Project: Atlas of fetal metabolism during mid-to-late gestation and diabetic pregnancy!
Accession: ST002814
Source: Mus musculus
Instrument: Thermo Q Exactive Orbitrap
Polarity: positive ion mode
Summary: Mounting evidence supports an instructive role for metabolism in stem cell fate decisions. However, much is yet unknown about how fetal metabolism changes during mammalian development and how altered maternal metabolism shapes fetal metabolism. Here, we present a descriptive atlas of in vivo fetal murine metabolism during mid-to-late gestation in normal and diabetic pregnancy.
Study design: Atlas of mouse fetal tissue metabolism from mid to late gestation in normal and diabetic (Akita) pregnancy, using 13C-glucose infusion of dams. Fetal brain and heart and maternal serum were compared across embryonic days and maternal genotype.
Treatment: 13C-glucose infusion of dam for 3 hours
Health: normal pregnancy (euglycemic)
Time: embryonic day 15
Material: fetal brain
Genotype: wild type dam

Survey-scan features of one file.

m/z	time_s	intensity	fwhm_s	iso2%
78.615	94	2.0e5	26	-
301.321	94	1.9e5	29	-
593.596	94	1.9e5	26	-
320.315	94	1.9e5	12	-
732.017	94	1.9e5	17	-
396.310	94	1.8e5	32	-
862.629	94	1.8e5	26	-
820.620	94	1.6e5	23	-
184.066	94	1.5e5	23	-
299.314	94	1.4e5	14	-
352.320	94	1.4e5	17	-
81.618	94	1.4e5	32	-
75.389	94	1.0e5	17	-
690.506	94	1.0e5	17	-
424.362	97	2.1e5	17	-
701.558	97	2.1e5	26	-
294.206	97	2.1e5	26	-
306.300	97	2.1e5	26	-
199.169	97	1.9e5	26	-
776.554	97	1.8e5	26	-
772.583	97	1.7e5	29	-
347.290	97	1.7e5	23	-
341.315	97	1.5e5	35	-
432.237	97	1.4e5	32	-
140.886	97	1.3e5	12	-
70.820	97	8.6e4	21	-
364.342	100	2.0e5	26	-
428.373	100	2.0e5	15	-
142.122	100	1.7e5	36	-
270.242	100	1.6e5	18	-
71.085	100	1.5e5	35	-
267.122	100	1.1e5	18	-
254.248	100	1.1e5	23	-
209.190	103	1.9e5	15	-
544.339	103	1.9e5	27	-
272.185	103	1.8e5	18	-
480.308	103	1.6e5	21	-
158.154	103	1.5e5	24	-
83.085	103	1.5e5	29	-
255.159	103	1.4e5	18	-
184.169	103	1.3e5	26	-
311.305	103	1.1e5	27	-
526.292	106	2.2e5	18	-
540.553	106	1.9e5	21	-
325.248	106	1.7e5	15	-
307.237	106	1.6e5	15	-
438.297	106	1.5e5	21	-
225.148	106	1.4e5	21	-
332.279	106	1.3e5	12	-
242.175	106	1.3e5	31	-
398.326	106	1.3e5	15	-
208.191	106	1.1e5	28	-
426.357	109	2.1e5	18	-
155.106	109	2.1e5	30	-
272.258	109	2.0e5	15	-
520.339	109	1.9e5	24	-
432.279	109	1.8e5	12	-
372.310	109	1.7e5	18	-
262.165	109	1.6e5	15	-
308.221	109	1.5e5	18	-
213.148	109	1.3e5	21	-
72.044	109	1.2e5	39	-
209.153	109	1.2e5	26	-
326.232	109	1.2e5	18	-
246.170	109	1.1e5	15	-
181.122	109	1.0e5	18	-
215.128	109	9.4e4	24	-
183.101	112	1.9e5	21	-
224.164	112	1.8e5	12	-
266.205	112	1.7e5	21	-
300.289	112	1.6e5	30	-
166.144	112	1.6e5	49	-
109.101	112	1.4e5	36	-
195.138	112	1.4e5	15	-
169.122	112	1.1e5	24	-
302.245	112	7.8e4	15	-
199.133	112	7.8e4	22	-
188.164	114	2.2e5	9	-
221.170	114	2.1e5	15	-
343.295	114	2.0e5	15	-
164.074	114	1.4e5	12	-
230.175	114	1.3e5	27	-
283.411	114	1.3e5	22	-
292.211	114	1.2e5	15	-
169.086	114	1.1e5	21	-
331.284	114	8.9e4	31	-
313.175	114	8.5e4	51	-
194.138	114	7.6e4	34	-
232.154	114	7.4e4	19	-
218.138	117	1.6e5	28	-
111.117	117	1.5e5	9	-
158.117	117	1.4e5	22	-
186.112	117	1.4e5	15	-
198.149	117	1.3e5	18	-
139.112	121	2.1e5	18	-
216.159	121	1.9e5	9	-
202.157	121	1.8e5	16	-
171.101	121	1.8e5	22	-
246.217	121	1.7e5	9	-
244.154	121	1.6e5	15	-
121.101	121	1.2e5	9	-
263.081	124	2.0e5	22	-
260.185	124	1.8e5	34	-
153.091	124	1.7e5	43	-
381.297	127	1.1e5	53	-
212.061	127	1.1e5	45	-
125.071	127	9.8e4	40	-
377.345	127	9.5e4	32	-
162.058	127	9.2e4	29	-
391.284	127	4.2e4	61	-
518.321	127	3.8e4	26	-
194.117	130	1.4e5	229	-
151.096	130	1.4e5	26	-
251.102	130	1.1e5	32	-
212.084	130	9.1e4	16	-
168.123	130	8.4e4	35	-
156.102	130	7.6e4	32	-
462.297	130	6.3e4	16	-
101.071	130	4.8e4	29	-
130.086	133	1.2e5	39	-
275.105	133	6.1e4	42	-
304.211	133	5.8e4	48	-
203.128	133	4.1e4	26	-
162.112	133	3.6e4	45	-
810.529	133	3.5e4	32	-
732.620	133	3.4e4	29	-
329.004	133	3.0e4	141	-
208.154	136	2.0e5	29	-
173.128	136	1.3e5	26	-
174.022	136	1.1e5	42	-
100.076	136	8.1e4	32	-
197.093	136	5.2e4	29	-
155.081	136	3.8e4	42	-
246.133	136	3.5e4	141	-
174.058	136	2.8e4	35	-
212.178	140	1.1e5	29	-
136.062	140	7.9e4	42	-
579.368	140	4.5e4	16	-
143.081	140	3.1e4	125	-
177.032	140	2.7e4	38	-
202.053	140	2.5e4	26	-
301.106	140	2.5e4	23	-
509.184	143	8.7e4	35	-
214.253	143	8.7e4	29	-
332.331	143	8.5e4	42	-
86.061	143	7.8e4	151	-
190.050	143	5.1e4	57	-
134.081	143	4.6e4	35	-
206.085	143	2.6e4	42	-
246.170	146	1.6e5	54	-
160.097	149	1.4e5	115	-
234.133	149	1.0e5	67	-
127.050	149	3.4e4	35	-
150.038	149	3.0e4	35	-
154.050	153	8.0e4	32	-
150.058	153	7.8e4	38	-
404.326	153	5.5e4	16	-
168.069	153	3.6e4	229	-
146.072	153	3.2e4	58	-
136.039	153	2.3e4	22	-
144.982	156	1.8e5	125	-
102.055	156	6.6e4	35	-
123.070	156	5.7e4	32	-
161.092	156	5.2e4	48	-
124.052	156	4.6e4	26	-
170.092	156	4.0e4	42	-
223.117	156	4.0e4	38	-
152.070	156	1.7e4	16	-
262.024	159	1.1e5	38	-
123.040	159	8.0e4	38	-
123.091	159	5.5e4	16	-
380.086	159	5.1e4	51	-
207.124	159	3.3e4	134	-
179.047	159	3.0e4	38	-
177.066	159	2.5e4	29	-
332.185	159	2.1e4	128	-
124.097	159	1.9e4	118	-
144.065	162	1.7e5	64	-
176.037	162	1.2e5	38	-
146.980	162	8.3e4	121	-
250.093	162	7.0e4	32	-
212.116	162	2.6e4	128	-
133.079	162	2.3e4	128	-
176.128	162	1.6e4	35	-
130.050	162	1.4e4	41	-
309.326	165	1.2e5	51	-
244.997	165	2.7e4	35	-
233.150	165	2.6e4	45	-
212.011	169	8.8e4	22	-
149.046	169	3.1e4	35	-
171.138	169	2.4e4	125	-
162.149	169	1.8e4	16	-
286.023	169	1.6e4	35	-
271.074	172	2.1e5	38	-
147.076	172	6.3e4	29	-
189.123	172	4.9e4	64	-
115.050	172	3.2e4	25	-
256.059	172	2.5e4	74	-
173.081	172	2.2e4	83	-
150.120	172	2.1e4	131	-
216.066	172	1.9e4	70	-
128.954	172	1.7e4	58	-
212.087	175	1.1e5	125	-
142.086	175	5.9e4	144	-
382.200	175	5.1e4	157	-
148.133	175	4.7e4	35	-
316.161	175	3.3e4	141	-
219.080	175	2.0e4	41	-
269.160	175	1.9e4	35	-
232.192	175	1.7e4	32	-
232.145	175	1.5e4	26	-
286.103	178	1.2e5	38	-
154.061	178	4.2e4	38	-
168.102	178	3.8e4	38	-
240.102	178	3.3e4	32	-
279.134	178	2.0e4	54	-
178.035	178	1.5e4	89	-
317.153	178	1.4e4	64	-
146.007	178	1.3e4	19	-
169.061	181	7.7e4	45	-
150.055	181	5.9e4	32	-
188.092	181	3.6e4	135	-
297.144	181	3.0e4	54	-
377.145	181	2.9e4	42	-
259.165	181	2.7e4	64	-
462.150	181	2.1e4	35	-
206.067	181	1.9e4	118	-
251.054	181	1.9e4	19	-
252.048	181	1.7e4	51	-
186.076	181	1.6e4	26	-
774.541	181	1.4e4	16	-
281.295	184	1.2e5	48	-
116.071	184	6.7e4	125	-
164.037	184	4.6e4	42	-
232.150	184	3.1e4	26	-
260.160	184	2.9e4	38	-
229.082	184	2.3e4	19	-
232.248	184	2.1e4	32	-
104.099	184	1.8e4	112	-
160.060	184	1.8e4	38	-
386.166	184	1.7e4	22	-
305.085	184	1.6e4	29	-
118.123	184	1.5e4	22	-
336.192	184	1.3e4	29	-
104.059	184	1.2e4	51	-
283.103	188	2.0e5	38	-
151.061	188	1.3e5	38	-
312.130	188	1.2e5	38	-
219.134	188	5.1e4	51	-
170.081	188	2.1e4	74	-
180.087	188	1.5e4	54	-
224.091	191	4.5e4	48	-
232.061	191	1.6e4	42	-
238.180	191	1.4e4	74	-
180.044	191	1.3e4	35	-
206.081	194	1.5e5	35	-
254.102	194	4.5e4	45	-
178.053	194	3.3e4	87	-
220.135	194	2.6e4	45	-
219.018	194	1.6e4	29	-
167.081	194	1.5e4	38	-
703.573	194	1.4e4	22	-
220.032	197	1.2e5	51	-
453.187	197	9.0e4	39	-
236.073	197	4.2e4	96	-
223.107	197	2.7e4	35	-
206.048	197	2.0e4	55	-
245.118	197	1.9e4	39	-
274.164	197	1.7e4	39	-
225.090	197	1.4e4	32	-
273.144	197	1.1e4	29	-
220.206	200	1.1e5	45	-
220.151	200	1.0e5	51	-
165.086	200	8.1e4	42	-
113.035	200	5.4e4	32	-
150.112	200	4.3e4	51	-
390.223	200	4.0e4	51	-
257.112	200	3.2e4	45	-
83.061	200	2.0e4	200	-
227.102	200	2.0e4	77	-
156.998	200	1.6e4	13	-
280.162	200	1.5e4	64	-
262.143	200	1.4e4	54	-
480.231	200	1.0e4	19	-
220.154	204	1.2e5	26	-
461.210	204	1.0e5	32	-
220.074	204	3.9e4	39	-
479.191	204	3.5e4	39	-
74.061	204	2.4e4	201	-
258.073	207	1.2e5	39	-
220.106	207	1.1e5	45	-
217.118	207	7.6e4	54	-
324.091	207	7.3e4	45	-
212.105	207	6.7e4	90	-
265.175	207	3.2e4	45	-
203.102	207	2.6e4	93	-
346.073	207	2.3e4	45	-
241.191	207	2.2e4	19	-
134.060	207	1.9e4	13	-
316.150	207	1.6e4	45	-
469.195	207	1.5e4	29	-
231.084	207	1.4e4	16	-
251.077	207	1.3e4	16	-
122.060	207	1.3e4	58	-
270.181	207	1.3e4	19	-
73.065	207	1.1e4	23	-
228.268	210	4.4e4	54	-
217.082	210	3.6e4	51	-
98.023	210	2.6e4	42	-
261.028	210	2.1e4	42	-
221.059	210	1.6e4	26	-
226.107	210	1.2e4	29	-
178.986	210	1.2e4	23	-
248.113	210	1.2e4	48	-
240.170	210	1.0e4	16	-
220.129	213	9.5e4	23	-
246.114	213	9.3e4	45	-
220.161	213	3.3e4	35	-
154.990	213	2.9e4	67	-
264.081	213	2.6e4	39	-
220.071	213	2.4e4	38	-
323.095	213	2.3e4	42	-
220.097	213	2.3e4	38	-
434.038	213	2.1e4	80	-
126.066	213	2.1e4	83	-
391.960	213	1.7e4	23	-
302.305	213	1.6e4	35	-
267.097	213	1.6e4	13	-
405.199	213	1.4e4	16	-
191.102	213	1.4e4	35	-
225.123	213	1.3e4	74	-
228.232	216	1.6e5	48	-
220.203	216	1.2e5	23	-
220.084	216	1.1e5	32	-
276.180	216	1.1e5	83	-
184.097	216	1.0e5	51	-
220.028	216	9.6e4	23	-
139.050	216	8.9e4	42	-
276.195	216	8.2e4	286	-
245.095	216	6.8e4	45	-
221.115	216	6.2e4	45	-
242.112	216	5.8e4	38	-
134.072	216	4.3e4	16	-
213.052	216	3.1e4	32	-
262.193	216	2.0e4	38	-
427.154	216	1.9e4	45	-
143.070	216	1.8e4	38	-
231.143	216	1.8e4	118	-
305.124	216	1.6e4	35	-
311.126	216	1.5e4	39	-
270.109	216	1.4e4	42	-
114.055	220	1.0e5	19	-
182.056	220	8.9e4	38	-
212.131	220	8.9e4	32	-
90.055	220	8.1e4	45	-
195.097	220	7.3e4	42	-
342.201	220	5.3e4	138	-
220.103	220	4.8e4	42	-
214.068	220	4.5e4	39	-
135.075	220	3.7e4	39	-
220.093	220	3.0e4	39	-
220.139	220	2.8e4	38	-
182.048	220	2.8e4	48	-
137.059	220	2.5e4	32	-
194.093	220	2.0e4	32	-
346.160	220	1.7e4	58	-
169.133	220	1.7e4	99	-
235.117	220	1.4e4	26	-
276.126	220	1.3e4	26	-
233.113	220	1.1e4	26	-
245.149	223	1.8e5	58	-
220.144	223	6.8e4	45	-
258.170	223	3.8e4	19	-
139.042	223	2.7e4	29	-
186.076	223	2.6e4	45	-
355.172	223	2.3e4	16	-
175.108	223	1.8e4	71	-
136.104	223	1.4e4	19	-
347.149	223	1.2e4	13	-
215.139	226	9.1e4	64	-
174.076	226	5.4e4	54	-
185.059	226	4.3e4	32	-
190.014	226	4.3e4	38	-
114.098	226	3.7e4	38	-
115.087	226	3.1e4	19	-
210.134	226	2.4e4	42	-
234.982	226	2.3e4	51	-
277.183	226	1.7e4	70	-
151.086	226	1.7e4	64	-
176.070	226	1.6e4	26	-
300.289	226	1.5e4	32	-
255.144	226	1.4e4	38	-
146.081	229	2.2e5	45	6
168.032	229	1.9e5	35	7
171.076	229	1.2e5	39	-
333.176	229	1.1e5	19	-
114.034	229	7.3e4	32	-
114.079	229	5.8e4	19	-
146.117	229	5.5e4	42	-
114.071	229	4.6e4	29	-
